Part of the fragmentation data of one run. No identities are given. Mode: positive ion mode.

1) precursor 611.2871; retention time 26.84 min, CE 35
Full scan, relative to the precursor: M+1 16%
mz,intensity
195.100,118
366.247,117
397.277,425
398.276,963
399.280,270
448.232,401
449.220,999
450.209,319
578.244,268
579.268,155

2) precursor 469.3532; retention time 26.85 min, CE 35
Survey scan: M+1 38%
mz,intensity
231.263,377
273.088,395
340.011,288
409.262,344
411.811,597
414.657,610
431.021,442
440.147,549
451.424,920
453.136,999

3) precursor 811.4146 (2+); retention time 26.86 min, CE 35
mz,intensity
666.145,144
680.162,485
680.918,96
722.765,123
736.663,999
737.487,238
788.552,125
794.148,64
1164.514,138
1165.577,118

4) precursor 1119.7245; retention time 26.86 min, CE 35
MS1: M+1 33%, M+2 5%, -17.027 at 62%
mz,intensity
485.114,498
876.641,179
895.247,536
939.678,227
990.254,260
1100.986,999
1101.905,546

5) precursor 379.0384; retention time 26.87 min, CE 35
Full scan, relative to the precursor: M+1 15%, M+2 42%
mz,intensity
309.974,336
311.044,999

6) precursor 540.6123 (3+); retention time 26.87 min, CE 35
mz,intensity
315.259,162
340.557,115
371.467,173
454.187,421
456.157,186
458.098,186
507.997,176
523.297,350
526.678,178
736.447,999

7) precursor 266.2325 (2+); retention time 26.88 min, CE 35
mz,intensity
166.085,76
167.008,35
173.967,50
175.096,31
202.041,520
225.144,35
237.958,867
248.973,999
250.001,75
250.992,60

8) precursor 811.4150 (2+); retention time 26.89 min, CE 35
mz,intensity
666.093,114
679.852,236
680.532,303
722.681,105
736.580,999
737.451,202
788.121,188
793.346,82
1164.523,144
1165.562,124

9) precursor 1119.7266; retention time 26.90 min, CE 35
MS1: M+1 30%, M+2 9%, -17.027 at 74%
mz,intensity
669.086,524
763.679,311
810.800,175
820.307,151
828.450,388
846.336,374
927.524,468
1055.287,618
1101.044,999
1102.743,377

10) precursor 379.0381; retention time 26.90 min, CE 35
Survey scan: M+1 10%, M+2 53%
mz,intensity
310.008,342
310.986,999

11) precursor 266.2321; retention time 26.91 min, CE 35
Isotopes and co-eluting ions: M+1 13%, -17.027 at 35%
mz,intensity
166.144,77
167.165,68
174.047,67
202.067,571
203.147,46
237.979,999
248.274,119
249.162,295
250.007,63
250.946,82

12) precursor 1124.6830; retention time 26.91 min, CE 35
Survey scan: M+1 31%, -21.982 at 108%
mz,intensity
994.552,59
995.588,72
1037.662,25
1038.638,39
1065.626,767
1066.652,999
1095.633,28
1096.634,38
1105.716,177
1106.669,260

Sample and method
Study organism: Brassica oleracea var. capitata
Instrument: LTQ-FT (Thermo Fisher Scientific)
Sample: organism: Brassica oleracea var. capitata; cultivar: Hatukoi; tissue: leaf
Dataset: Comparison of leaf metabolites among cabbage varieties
